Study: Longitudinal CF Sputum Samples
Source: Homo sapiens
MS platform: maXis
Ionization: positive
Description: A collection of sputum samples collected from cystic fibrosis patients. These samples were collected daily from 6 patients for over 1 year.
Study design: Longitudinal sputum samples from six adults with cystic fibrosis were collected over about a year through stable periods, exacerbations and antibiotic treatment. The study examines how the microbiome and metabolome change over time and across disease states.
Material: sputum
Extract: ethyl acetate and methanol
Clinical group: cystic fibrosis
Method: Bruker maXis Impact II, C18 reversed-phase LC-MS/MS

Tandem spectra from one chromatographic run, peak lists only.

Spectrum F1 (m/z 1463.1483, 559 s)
strong (>30%): 734.5706 760.5814 761.5854 1463.1508
medium (5-30%): 184.0742 185.0762 703.5812 704.5837 720.5844 721.5877 735.5724 736.5864 746.5991 747.6031 762.5937
weak (<5%): 731.5759 744.5842 756.5230

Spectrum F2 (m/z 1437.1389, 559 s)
strong (>30%): 184.0737 703.5706 704.5771 734.5728 735.5696 1437.1582
medium (5-30%): 705.5856 721.5855 725.5563 732.5947 736.5914 761.5893 768.5948 769.5884 771.6127 774.6356 775.6443 917.6208

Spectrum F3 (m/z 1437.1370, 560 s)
strong (>30%): 184.0708 703.5737 704.5720 705.5726 734.5668 1437.1299
medium (5-30%): 724.5632 725.5594 734.5027 735.5779 736.5709 746.5444 760.5880 761.5994 770.6143 772.6242 782.5651 917.6463

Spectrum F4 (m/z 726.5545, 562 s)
strong (>30%): 339.2874 361.2721 364.2590 542.4890 666.4807 667.4839
medium (5-30%): 146.9822 184.0730 203.1781 279.2671 337.2738 362.2762 365.2638 392.2921 543.4932 583.5074 668.4866 726.5606

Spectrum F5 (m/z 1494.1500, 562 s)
strong (>30%): 184.0720 703.5726 704.5709 760.5861 1494.1500
medium (5-30%): 702.5350 705.5753 734.5664 744.6161 746.6033 747.6052 761.5840 770.6030 772.6224 788.6069 1490.1873 1491.2019 1492.2010

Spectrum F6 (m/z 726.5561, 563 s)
strong (>30%): 184.0719 339.2880 361.2719 362.2756 542.4904 543.4930 666.4823 667.4887
medium (5-30%): 146.9825 203.1776 279.2669 337.2719 340.2915 364.2599 365.2629 583.5094 668.4911 726.5542

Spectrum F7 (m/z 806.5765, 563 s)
strong (>30%): 184.0728
medium (5-30%): 146.9822 185.0756 361.2729 625.5236 749.5032
weak (<5%): 109.0998 337.2732 362.2747 387.2894 389.3065 603.5292 605.5442 626.5264 667.5988 750.5076 803.6716 804.6655

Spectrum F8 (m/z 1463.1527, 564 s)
strong (>30%): 184.0720 703.5715 760.5842 1463.1584
medium (5-30%): 704.5797 705.5801 720.5856 725.5472 734.5630 735.5678 761.5820 1460.1283
weak (<5%): 726.5510 736.5808 744.5886 746.5999 762.5909 943.6478

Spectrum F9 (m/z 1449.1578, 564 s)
strong (>30%): 703.5729 704.5769
medium (5-30%): 184.0722 705.5830 720.5912 724.5238 746.6025
weak (<5%): 185.0718 605.5444 721.5862 725.5586 726.5490 744.5880 747.5837 748.6116 760.5938 808.5872 1447.1376

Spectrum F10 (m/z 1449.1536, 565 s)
strong (>30%): 703.5721 704.5751
medium (5-30%): 184.0751 705.5774 725.5460 746.6003 1449.1620
weak (<5%): 702.5359 703.7589 720.5907 721.5964 724.5220 726.5458 735.5753 747.6144 760.5782 786.5989 1447.1405

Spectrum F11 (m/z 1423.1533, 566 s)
strong (>30%): 703.5725 704.5823
medium (5-30%): 184.0719 702.5330 705.5759 720.5883 1423.1536
weak (<5%): 719.5657 721.5910 722.6086 724.5179 725.5500 747.5977 760.5919 762.6534 786.6030 1407.2117 1421.1520

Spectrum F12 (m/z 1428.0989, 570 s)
strong (>30%): 703.5712 704.5773
medium (5-30%): 184.0736 705.5784 724.5203
weak (<5%): 361.2747 702.5286 703.6978 725.5620 726.5472 760.6008 772.6071 773.6204 782.5780 1407.1260 1424.1456 1425.1609 1428.0842

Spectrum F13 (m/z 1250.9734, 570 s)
strong (>30%): 184.0728 703.5736 704.5741
medium (5-30%): 705.5719
weak (<5%): 364.2636 548.3950 702.5306 703.8259 704.4865 706.5706 725.5283 725.5595 726.5496 734.5775 760.5869 761.5809 783.5516 809.5613

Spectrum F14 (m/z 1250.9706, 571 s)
strong (>30%): 184.0717 703.5716 704.5778
medium (5-30%): 705.5812
weak (<5%): 185.0785 313.2886 548.4089 702.5491 725.5507 726.5439 734.5825 746.5781 750.5510 760.6391 770.6136 782.5796 835.6710 852.6789

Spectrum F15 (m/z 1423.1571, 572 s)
strong (>30%): 703.5690 704.5840
medium (5-30%): 184.0722 720.5967 725.5478 1423.1465
weak (<5%): 185.0741 702.5326 702.6271 704.7806 705.5900 719.5770 721.5885 724.5010 746.6104 760.5657 821.6765 1421.1851

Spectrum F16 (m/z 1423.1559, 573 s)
strong (>30%): 184.0727 703.5728 704.5735
medium (5-30%): 702.5582 720.5934 725.5516 760.5737 1423.1562
weak (<5%): 185.0735 561.5384 705.5807 707.5835 734.5538 735.6680 772.5978 792.5899 808.5671 876.6899

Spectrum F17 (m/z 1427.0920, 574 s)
strong (>30%): 703.5726 704.5721
medium (5-30%): 184.0726 705.5714 725.5546 1424.1697
weak (<5%): 702.5444 706.5907 720.6030 721.5964 722.5876 722.6273 724.5378 726.5455 854.6871 1423.1892 1425.1476 1425.1987

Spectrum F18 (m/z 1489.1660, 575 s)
strong (>30%): 703.5710 704.5771 734.5676 760.5833 761.5875 1489.1615
medium (5-30%): 184.0732 705.5879 725.5620 735.5777 744.5886 762.5861 763.5951 786.6036 787.5963 1485.1373 1486.1342 1487.1741

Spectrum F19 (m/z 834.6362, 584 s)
strong (>30%): 184.0735
medium (5-30%): 146.9820 185.0757 203.1819 361.2731 693.6038 777.5473
weak (<5%): 86.0951 162.9606 207.9993 387.2819 389.2993 474.3708 652.5956 776.5890 778.6012 830.6978 832.5751

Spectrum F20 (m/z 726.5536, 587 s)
strong (>30%): 339.2884 361.2723 542.4880 666.4820
medium (5-30%): 146.9805 184.0718 203.1791 266.2830 279.2686 337.2728 362.2742 363.2809 364.2608 543.4929 583.5029 587.5368 667.4843 726.5577

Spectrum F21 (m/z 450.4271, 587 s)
strong (>30%): 102.0904 311.2918 368.3486
medium (5-30%): 271.1324 312.2995 312.3906 313.2921 369.3563

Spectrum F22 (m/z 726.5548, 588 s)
strong (>30%): 184.0731 339.2888 361.2733 362.2766 364.2581 542.4888 666.4814 667.4863
medium (5-30%): 146.9816 203.1786 266.2812 269.2223 279.2690 337.2740 340.2921 543.4924 583.5024 726.5606

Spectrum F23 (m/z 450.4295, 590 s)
strong (>30%): 102.0918 311.2932 368.3524 369.3549
medium (5-30%): 189.1305 213.0194 278.1810 284.0246 312.2930 312.3202 370.3640
weak (<5%): 87.0443 155.1744 219.0558 221.1136 265.2654 447.3951 450.4321

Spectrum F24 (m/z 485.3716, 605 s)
strong (>30%): 268.2955 326.2864 485.3743
medium (5-30%): 86.0878 86.0980 109.1078 116.0535 165.0827 172.0738 196.0670 269.3045 281.2424 311.2754 319.1427 327.2917 375.2092 382.3646 431.2860

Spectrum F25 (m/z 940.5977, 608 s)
strong (>30%): 940.5995
medium (5-30%): 184.0710 264.2703 377.1601 472.2356 528.2942 583.2537 725.5456 768.5799 844.5453
weak (<5%): 135.0765 404.2071 473.2390 527.3016 529.3082 564.2133 586.3710 751.4428

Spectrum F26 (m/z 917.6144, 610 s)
strong (>30%): 184.0752 259.1684 415.1733 471.2511 472.2383 527.2960 731.4138
medium (5-30%): 114.0398 416.1721 563.2286 619.2991 639.4261 656.5694 676.3555 693.3564 694.3686 783.5526 915.6616

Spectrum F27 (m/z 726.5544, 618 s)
strong (>30%): 184.0729 337.2728 339.2870 361.2718 542.4903 666.4825 667.4863
medium (5-30%): 135.1163 146.9820 279.2658 338.2737 362.2746 364.2571 390.2761 392.2919 543.4910 587.5336 681.4795

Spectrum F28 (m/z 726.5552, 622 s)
strong (>30%): 184.0735 337.2734 339.2906 361.2744 542.4903 543.4937 666.4847 667.4869 726.5562
medium (5-30%): 164.0063 279.2669 340.2929 362.2744 364.2613 390.2769 392.2941 587.5367 681.4830

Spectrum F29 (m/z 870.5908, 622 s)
strong (>30%): 184.0719 870.5893
medium (5-30%): 185.0805 812.5843 813.5806 814.5744 815.5868 867.6993 868.6641
weak (<5%): 111.1165 125.0109 241.1576 249.0766 315.9693 361.2730 403.1730 435.2751 699.5009

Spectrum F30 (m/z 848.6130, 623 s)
strong (>30%): 184.0728 506.4921
medium (5-30%): 250.2510 251.2546 264.2655 488.4792 507.4927 846.6312
weak (<5%): 146.9827 185.0728 268.2625 269.2621 489.4845 508.4936 787.5623 789.5749 791.5874 830.5959

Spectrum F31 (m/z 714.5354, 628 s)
strong (>30%): 184.0717 337.2740 339.2841 577.5189
medium (5-30%): 79.0571 137.0578 163.1503 338.2860 353.3001 378.2681 399.1981 413.1925 429.2136 478.3272 529.4396 574.5283 578.5142 712.5367

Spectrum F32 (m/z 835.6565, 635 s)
strong (>30%): 184.0726 776.5946 835.6619
medium (5-30%): 124.9975 146.9801 147.9817 185.0738 207.9970 361.2718 537.5303 651.5327 652.5323 653.6033 774.5805 775.5214 777.5176 778.5896 833.6378

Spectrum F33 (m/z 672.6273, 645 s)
strong (>30%): 184.0727 672.6240
medium (5-30%): 86.0968 111.0566 120.9660 123.0478 135.1205 183.0678 198.1039 230.1651 289.2515 299.3089 313.2642 323.1885 328.2173 571.2432 670.4012 670.5969

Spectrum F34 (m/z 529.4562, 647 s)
strong (>30%): 529.4575
medium (5-30%): 119.0831 121.1001 122.1077 125.0926 167.0766 183.0969 185.1198 195.0959 227.1031 239.1158 251.1699 263.1168 277.1789 402.3467 473.3918 527.2849 527.4380

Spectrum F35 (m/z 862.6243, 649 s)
strong (>30%): 184.0725 264.2661 520.5052 521.5078
medium (5-30%): 146.9811 252.2676 265.2757 282.2755 311.1450 369.2891 485.4408 490.5005 502.4947 725.5584 726.5675 794.6095 799.6059 844.6165

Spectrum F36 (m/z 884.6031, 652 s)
strong (>30%): 184.0720 884.6021
medium (5-30%): 185.0750 283.0199 305.9775 538.5194 539.5194 540.5321 556.5275 557.5275 880.7202 881.7234
weak (<5%): 186.0825 249.2490 312.1979 485.2673 558.5270 882.7153

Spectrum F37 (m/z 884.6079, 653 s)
strong (>30%): 184.0734 884.6086
medium (5-30%): 137.0556 283.0176 437.2151 538.5196 539.5162 556.5303 557.5265 558.5298 880.7083 881.7090
weak (<5%): 188.1005 309.3207 456.1813 509.4004 540.5287 882.7423

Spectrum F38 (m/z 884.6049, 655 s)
strong (>30%): 884.6058
medium (5-30%): 184.0720
weak (<5%): 186.0791 283.0181 300.2899 323.1375 451.2368 532.4509 538.5215 539.5220 540.4110 556.5293 557.5358 559.5275 605.5488 625.5107 880.7125 881.7125

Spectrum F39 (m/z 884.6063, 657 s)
strong (>30%): 884.6068
medium (5-30%): 184.0735
weak (<5%): 111.1218 137.0593 185.0716 186.0791 195.0651 457.4454 479.4348 539.5235 539.5747 556.5259 557.5422 558.5419 627.5294 628.5382 880.7111 881.7144

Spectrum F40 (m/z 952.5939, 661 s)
strong (>30%): 884.5984 885.6083
medium (5-30%): 197.0754 263.1494 431.3502 523.2891 782.5773 787.6406 797.6521 886.6174 887.6052 906.5847
weak (<5%): 235.0864 313.2830 357.1508 465.2862 789.5115 949.6896

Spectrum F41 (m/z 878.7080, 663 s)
strong (>30%): 184.0731 431.3517 432.3549 453.3338
medium (5-30%): 167.0693 185.0748 187.0370 433.3576 876.6831 878.6965
weak (<5%): 205.0451 413.3448 454.3347 538.5172 556.5237 817.6118 874.6645 875.6791

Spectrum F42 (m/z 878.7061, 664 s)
strong (>30%): 184.0721 431.3489 453.3322
medium (5-30%): 185.0742 187.0359 432.3525 876.6755 878.6952
weak (<5%): 167.0686 197.0796 207.1029 433.3571 447.3086 536.5059 556.5263 816.6000 817.6320 875.6703

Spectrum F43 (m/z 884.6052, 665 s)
strong (>30%): 884.6044
medium (5-30%): 184.0724 453.3333
weak (<5%): 185.0757 187.0380 454.3320 455.2585 455.3409 880.7079 881.7106 882.7173

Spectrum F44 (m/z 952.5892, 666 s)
strong (>30%): 884.5993
medium (5-30%): 125.0972 207.1000 254.2456 264.2715 371.1755 445.3629 454.3400 519.4665 520.4956 606.6030 672.6324 725.5756 782.5672 797.6094 885.6142 886.6035 949.7301

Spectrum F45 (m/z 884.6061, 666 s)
strong (>30%): 884.6063
medium (5-30%): 184.0726
weak (<5%): 185.0793 453.3374 880.7162 881.7215

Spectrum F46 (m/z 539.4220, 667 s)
strong (>30%): 282.2805 322.3442 380.3354 539.4268
medium (5-30%): 93.0687 118.1246 123.1150 172.0783 181.0896 209.0679 257.2615 283.2839 293.1662 323.3500 347.3495 381.3413 436.4106 537.4119

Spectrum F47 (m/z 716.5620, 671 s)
strong (>30%): 184.0744
medium (5-30%): 86.1005 264.2668 577.5098
weak (<5%): 109.0641 125.9980 165.1593 184.1622 265.1021 282.2918 337.2791 339.2848 355.0694 433.2085 578.5210 669.3906 713.4119 713.5904

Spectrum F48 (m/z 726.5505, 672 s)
strong (>30%): 184.0736 337.2740 339.2912 542.4934 666.4856 722.5421 723.5590 724.5555
medium (5-30%): 121.1023 137.1293 164.0065 307.3033 361.2715 364.2638 392.2984 589.5558 681.4952 726.5529

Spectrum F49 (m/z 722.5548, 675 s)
strong (>30%): 184.0733 722.5531
medium (5-30%): 185.0759 720.5925
weak (<5%): 87.1020 129.0596 146.9845 361.2745 542.4832 583.5034 666.4816 681.4869

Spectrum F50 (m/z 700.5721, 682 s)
strong (>30%): 184.0731
medium (5-30%): 264.2672 339.2903
weak (<5%): 86.0968 125.0021 185.0751 252.2735 265.2688 266.2743 279.2675 282.2803 283.2814 364.2577 520.5132 682.5656

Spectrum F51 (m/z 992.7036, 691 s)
strong (>30%): 992.6972
medium (5-30%): 139.0695 264.2666 447.3160 518.2775 520.5067 521.5150 844.6205 990.1938
weak (<5%): 163.0873 193.1227 271.1026 273.1268 424.2299 482.3179 626.3097 820.6361 828.6622

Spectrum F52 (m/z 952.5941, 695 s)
strong (>30%): 884.6120 885.6155
medium (5-30%): 99.0493 269.1302 295.1555 349.1520 363.2004 367.1549 419.3119 457.1956 646.4755 669.0174 808.5777 844.6153 886.6194 906.5840 907.6171 950.6182

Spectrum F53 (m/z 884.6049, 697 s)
strong (>30%): 884.6046
medium (5-30%): 184.0728
weak (<5%): 185.0781 264.2702 546.5208 880.7173 881.7285

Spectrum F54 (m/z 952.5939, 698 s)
strong (>30%): 884.6056 885.6140
medium (5-30%): 111.0842 223.1483 520.5146 794.5982 886.6087 906.5713 907.5829 950.6893
weak (<5%): 137.0612 225.0943 265.2738 321.0058 487.3710 510.2390 751.6005 918.5653

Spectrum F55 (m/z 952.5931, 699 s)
strong (>30%): 884.6001 885.6151
medium (5-30%): 165.0886 184.1118 221.1197 389.2405 493.2515 538.3036 551.5283 591.5040 592.2897 593.3746 746.4779 782.5743 886.6209 887.6103 906.5700 952.5795

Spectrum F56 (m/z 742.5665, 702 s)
strong (>30%): 184.0722
medium (5-30%): 599.4944 603.5297 604.5354 605.5486 683.5002 740.5616
weak (<5%): 146.9840 163.1499 196.0713 295.1543 309.1661 337.2666 537.5181 538.5172 600.5085 601.5197 684.4927

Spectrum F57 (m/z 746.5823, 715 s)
strong (>30%): 184.0730 605.5450
medium (5-30%): 125.0031 164.0113 265.2460 361.2765 603.5406 604.5400 606.5467
weak (<5%): 86.0963 127.1100 159.1118 184.0221 185.0691 186.0784 248.2456 707.4530 744.5852

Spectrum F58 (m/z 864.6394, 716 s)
strong (>30%): 184.0713 264.2669 520.5082 522.5216 523.5251 540.5336
medium (5-30%): 252.2715 265.2725 282.2801 284.2921 302.2998 502.5045 503.4996 521.5026 541.5406 542.5357 543.5528 844.6294

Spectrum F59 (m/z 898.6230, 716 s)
strong (>30%): 184.0705 898.6252
medium (5-30%): 123.0846 181.0756 208.1079 221.1135 250.0924 255.1197 761.9540 771.5127 776.5813 790.5181 830.5656 831.5761 838.5546
weak (<5%): 95.0857 514.3257 840.6008

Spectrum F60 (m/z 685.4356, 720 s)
strong (>30%): 685.4383
weak (<5%): 109.1032 123.0406 193.0812 195.0971 207.1024 223.0930 239.1262 311.1597 311.1885 315.2005 325.1611 339.1773 351.1810 422.2268 599.5486 682.3872 683.5145

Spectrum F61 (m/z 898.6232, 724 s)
strong (>30%): 898.6292
medium (5-30%): 184.0701 193.0868 279.1360 830.5576 831.6061 834.5964 840.5806 841.6097 842.6081
weak (<5%): 146.9794 305.9786 444.2179 464.3556 467.2312 839.6000 843.6201 896.6385

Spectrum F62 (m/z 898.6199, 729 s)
strong (>30%): 898.6249
medium (5-30%): 125.0000 146.9790 184.0710 249.0784 279.1211 321.1318 696.6259 725.5421 773.4956 830.5532 831.5864 837.6443 838.5800 839.5726 841.6069 842.6037 896.6425

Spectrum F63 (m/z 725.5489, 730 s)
strong (>30%): 184.0744 542.4875 543.4932 666.4809 667.4813 681.4791 725.5585
medium (5-30%): 120.9659 146.9800 164.0102 279.2668 337.2688 361.2779 363.2742 441.2388 561.5295 682.4841 722.5673

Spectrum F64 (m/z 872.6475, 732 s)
strong (>30%): 184.0716 264.2669 534.5263 804.5491 805.5580 813.5648 814.5681 815.5939 817.6014 872.6406
medium (5-30%): 86.0976 283.2821 516.4982 621.4901 669.5970 745.4678 808.5822 816.6128

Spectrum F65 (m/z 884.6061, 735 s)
strong (>30%): 184.0744 884.6069
medium (5-30%): 235.1312 254.1029 283.0221 604.5529 830.5593
weak (<5%): 124.0467 185.0775 269.1253 293.1660 306.9796 335.1816 413.7019 457.1826 533.3353 723.4863 881.7123

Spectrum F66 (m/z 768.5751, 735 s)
strong (>30%): 184.0731
medium (5-30%): 164.0073 185.0740 605.5513 627.5304 709.5058 766.5408 768.5661
weak (<5%): 97.1015 123.0396 124.9990 182.0185 563.5338 626.5142 628.5219 710.5178 725.5052 729.4737

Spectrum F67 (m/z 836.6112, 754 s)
strong (>30%): 146.9813 184.0714 651.5243 653.5460 775.5381 776.5876 777.5418 834.6009 836.6069
medium (5-30%): 651.5801 652.5857 655.5466 747.4907 775.5936 776.5285 778.5416 833.6497 834.5403

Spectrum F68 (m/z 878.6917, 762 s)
strong (>30%): 184.0731
medium (5-30%): 339.1698 341.1557 560.4879 810.6004 817.5997 818.6085 876.6749 878.6930
weak (<5%): 123.0395 146.9889 185.0778 339.1378 341.1143 520.4987 808.5721 874.6644 875.6622

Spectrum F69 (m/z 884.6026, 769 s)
strong (>30%): 184.0733 884.6073
medium (5-30%): 123.0544 179.0624 185.0706 283.0247 293.1449 295.1255 347.2243 377.2696 378.0535 443.2438 485.1623 697.5599 816.5954 827.5723 830.5558 882.5280

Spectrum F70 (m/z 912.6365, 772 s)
strong (>30%): 912.6396
medium (5-30%): 86.0981 184.0681 249.1084 279.1208 283.0237 293.1402 307.1844 308.3012 335.1809 423.2414 433.3102 483.2610 574.5660 697.5246 735.5188 787.5696 909.5555

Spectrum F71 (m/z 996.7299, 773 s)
strong (>30%): 993.7151 994.7049 996.7330
medium (5-30%): 163.0724 189.0979 196.0805 378.9715 561.5397 658.6330 666.5181 738.5687 783.5931 794.5911 804.5541 808.5731 809.6021 811.6030 992.6993

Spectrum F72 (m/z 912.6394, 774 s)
strong (>30%): 912.6345
medium (5-30%): 165.0510 184.0804 197.1170 211.0922 281.0963 283.0200 287.2365 319.1151 331.3006 363.1735 373.1603 499.1674 504.4500 533.4839 697.5544 782.5585 910.5202

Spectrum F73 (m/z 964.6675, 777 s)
strong (>30%): 964.6688
medium (5-30%): 123.0406 123.0673 223.0992 252.2552 253.0972 267.1253 309.1305 327.1378 340.2860 347.0695 397.1777 567.2826 626.5882 666.4597 768.5867 830.5609 900.6502

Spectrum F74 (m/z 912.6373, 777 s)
strong (>30%): 912.6297
medium (5-30%): 140.0630 183.0710 184.0727 194.1157 243.1047 264.2661 267.1202 269.1372 279.0789 283.0177 391.2039 417.1944 684.5079 844.6140 909.5470 910.5331 910.7770
